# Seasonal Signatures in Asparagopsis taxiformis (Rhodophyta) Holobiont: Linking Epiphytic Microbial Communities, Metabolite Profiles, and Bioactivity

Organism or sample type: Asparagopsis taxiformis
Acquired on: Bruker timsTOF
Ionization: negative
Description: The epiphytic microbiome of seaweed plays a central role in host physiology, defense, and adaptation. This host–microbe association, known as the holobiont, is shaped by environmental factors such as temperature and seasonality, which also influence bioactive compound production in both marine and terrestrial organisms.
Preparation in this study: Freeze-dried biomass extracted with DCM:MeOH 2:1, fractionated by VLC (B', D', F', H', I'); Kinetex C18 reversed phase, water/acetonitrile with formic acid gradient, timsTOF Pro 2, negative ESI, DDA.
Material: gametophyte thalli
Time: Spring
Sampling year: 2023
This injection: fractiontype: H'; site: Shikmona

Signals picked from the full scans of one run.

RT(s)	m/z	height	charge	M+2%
421	199.1703	2.4e4	1	-
421	305.2160	5.1e3	-	-
423	344.8282	9.6e3	-	-
424	565.0337	1.2e4	-	-
424	567.0316	8.5e3	-	-
424	563.0371	6.8e3	-	-
424	491.0971	5.0e3	-	-
425	555.2845	4.0e4	1	9
425	353.2006	1.9e4	-	-
425	297.2435	1.0e4	1	-
427	470.7247	1.5e4	-	-
427	681.2141	7.8e3	1	-
430	397.2265	1.1e4	1	-
430	491.3223	5.9e3	-	-
432	293.1788	3.3e4	1	-
434	421.2261	5.1e4	1	-
434	441.2525	4.6e3	-	-
435	335.2227	1.4e4	1	-
436	295.2278	1.4e4	1	-
436	353.2155	6.0e3	1	-
437	487.2912	5.0e3	-	-
438	656.9602	1.3e4	1	100
438	660.9546	7.5e3	-	-
438	654.9628	6.2e3	-	-
438	299.2594	4.3e3	-	-
441	613.2589	7.8e3	1	107
444	339.2000	2.2e4	1	-
445	225.1859	4.9e3	-	-
445	683.3320	4.4e3	-	-
446	485.2761	6.5e3	1	-
448	463.2911	3.7e4	1	-
448	523.3120	2.4e4	1	-
448	227.2017	4.2e3	-	-
449	595.0442	2.4e4	1	65
449	593.0469	1.2e4	1	-
449	337.2383	1.1e4	1	-
449	599.0386	6.0e3	-	-
449	367.2312	4.3e3	-	-
450	537.3063	2.2e4	1	-
450	543.0728	2.1e4	1	52
450	597.3276	1.6e4	1	-
450	541.0751	1.6e4	1	-
450	337.2052	1.3e4	1	-
450	213.1861	1.2e4	-	-
450	587.0988	1.1e4	1	61
450	585.1021	8.2e3	-	-
452	653.3747	9.0e3	1	-
452	713.3959	6.7e3	1	-
455	557.0884	4.3e3	-	-
456	569.6214	1.6e4	-	-
457	381.2312	1.0e4	-	-
458	473.2820	1.9e4	1	-
458	489.3064	1.6e4	1	-
458	549.3276	1.2e4	1	-
458	297.2436	7.6e3	1	-
462	251.2019	6.4e3	-	-
462	417.2101	6.0e3	1	-
463	425.2574	5.7e3	-	-
464	321.2107	5.9e3	-	-
465	299.2018	1.4e5	1	3
465	623.4163	1.0e4	1	-
467	683.2485	4.4e3	-	-
470	539.3223	7.8e3	1	-
470	599.3430	6.5e3	1	-
470	759.2010	4.2e3	-	-
471	539.3953	4.8e3	-	-
471	515.3223	4.4e3	-	-
472	233.1549	1.6e4	-	-
472	239.2018	9.5e3	-	-
473	255.2331	4.6e4	1	-
473	694.9342	3.4e4	1	67
473	692.9371	2.9e4	1	-
473	690.9401	1.1e4	-	-
473	698.9292	8.9e3	-	-
477	545.0886	8.0e3	-	-
477	543.0912	7.1e3	-	-
478	227.2017	3.2e5	1	1
478	301.2174	2.5e4	1	-
478	599.0312	8.3e3	-	-
478	601.0291	7.0e3	-	-
478	511.3099	4.4e3	-	-
480	447.2747	1.2e4	-	-
480	535.2863	4.2e3	-	-
482	579.0495	6.6e4	1	67
482	577.0522	4.0e4	1	-
482	623.0761	2.6e4	1	71
482	621.0786	1.6e4	-	-
482	583.0439	1.6e4	-	-
484	623.3207	5.6e3	-	-
485	277.2176	1.7e4	1	-
485	732.9773	1.2e4	1	65
485	730.9794	7.2e3	-	-
485	521.3333	7.0e3	-	-
487	491.3224	6.1e5	1	5
487	551.3435	5.9e5	1	6
487	537.3278	1.0e5	1	6
487	527.2991	4.2e4	1	31
487	513.3050	2.4e4	1	-
487	619.2347	1.5e4	1	-
487	253.0932	1.0e4	-	-
487	983.6517	6.5e3	-	-
487	571.2489	6.0e3	1	108
487	573.3256	5.5e3	1	-
487	141.0169	5.3e3	-	-
487	335.2229	4.4e3	-	-
490	449.2217	7.6e3	-	-
490	461.3300	5.0e3	-	-
491	525.3258	1.9e4	1	-
493	597.0161	2.9e4	1	78
493	595.0186	1.4e4	-	-
493	601.0104	1.1e4	-	-
493	493.3570	4.6e3	-	-
493	666.0604	4.6e3	-	-
494	735.2824	7.1e3	1	-
497	205.1599	1.8e5	1	-
497	577.3596	4.6e4	1	7
497	517.3384	4.3e4	1	7
497	563.3438	8.6e3	1	-
497	553.3152	5.6e3	-	-
497	539.3222	4.6e3	-	-
498	253.2175	2.0e5	1	-
498	449.3309	1.2e4	-	-
498	635.2270	6.3e3	-	-
502	527.3413	3.8e4	1	8
502	291.1969	1.9e4	1	-
502	529.2762	7.3e3	-	-
502	456.2297	6.2e3	2	-
503	281.2487	1.3e4	1	-
503	337.2390	6.0e3	-	-
505	303.2331	5.0e4	1	-
505	495.3154	4.8e3	1	-
507	539.3410	2.8e4	1	-
507	475.3459	8.6e3	1	-
508	241.2174	1.8e5	1	1
508	676.9243	6.3e3	-	-
508	674.9265	6.0e3	-	-
508	678.9211	4.7e3	-	-
509	533.2895	4.6e3	-	-
509	734.9919	4.3e3	-	-
511	768.9540	3.2e4	1	85
511	353.3063	2.7e4	1	-
511	414.9062	2.5e4	-	-
511	766.9568	1.6e4	-	-
511	531.2916	1.2e4	-	-
511	772.9486	1.1e4	-	-
511	463.2888	6.0e3	-	-
511	289.1813	4.5e3	-	-
513	279.2331	1.5e5	1	-
513	507.3724	1.2e4	-	-
513	542.3596	6.1e3	-	-
513	525.3431	4.6e3	1	-
514	433.3320	7.9e3	-	-
514	649.3804	4.3e3	-	-
516	579.3392	1.2e4	1	16
516	543.2914	8.7e3	-	-
516	519.3174	8.3e3	-	-
516	501.3066	5.1e3	-	-
517	605.3543	9.3e3	1	-
517	595.3699	5.1e3	-	-
519	301.2174	8.4e4	1	-
521	439.3066	1.4e4	1	-
521	690.2833	1.3e4	-	-
521	484.3056	8.4e3	-	-
521	545.3050	6.3e3	-	-
523	465.3048	3.2e4	1	-
523	477.3043	2.8e4	1	-
523	477.3618	5.5e3	-	-
523	454.9795	4.8e3	-	-
524	305.1976	6.2e4	1	8
524	395.2440	5.3e3	-	-
524	395.3284	5.2e3	-	-
526	267.2331	4.4e4	1	-
526	352.3220	1.5e4	-	-
526	351.2905	1.4e4	1	-
526	412.3433	1.4e4	1	-
526	679.3910	9.7e3	1	-
526	549.3827	7.7e3	-	-
526	351.2031	4.8e3	1	-
526	298.2753	4.6e3	-	-
528	579.3746	2.0e4	1	-
528	519.3544	1.8e4	1	-
528	534.3019	6.8e3	-	-
528	565.3592	5.8e3	-	-
531	479.3196	5.5e4	1	-
531	305.2486	1.4e4	1	-
531	428.3383	4.3e3	-	-
533	447.3477	6.9e3	-	-
534	695.4218	1.7e4	1	-
534	681.4056	4.9e3	-	-
536	255.2331	3.9e6	1	2
536	491.3202	3.3e4	1	-
536	561.4374	1.0e4	1	-
536	323.2206	5.1e3	-	-
536	337.2360	4.8e3	-	-
538	585.5282	6.8e4	1	11
538	785.4511	3.0e4	1	-
538	549.3828	1.7e4	1	-
538	590.4458	1.5e4	1	-
538	729.6252	8.2e3	1	-
540	711.4222	4.6e3	1	-
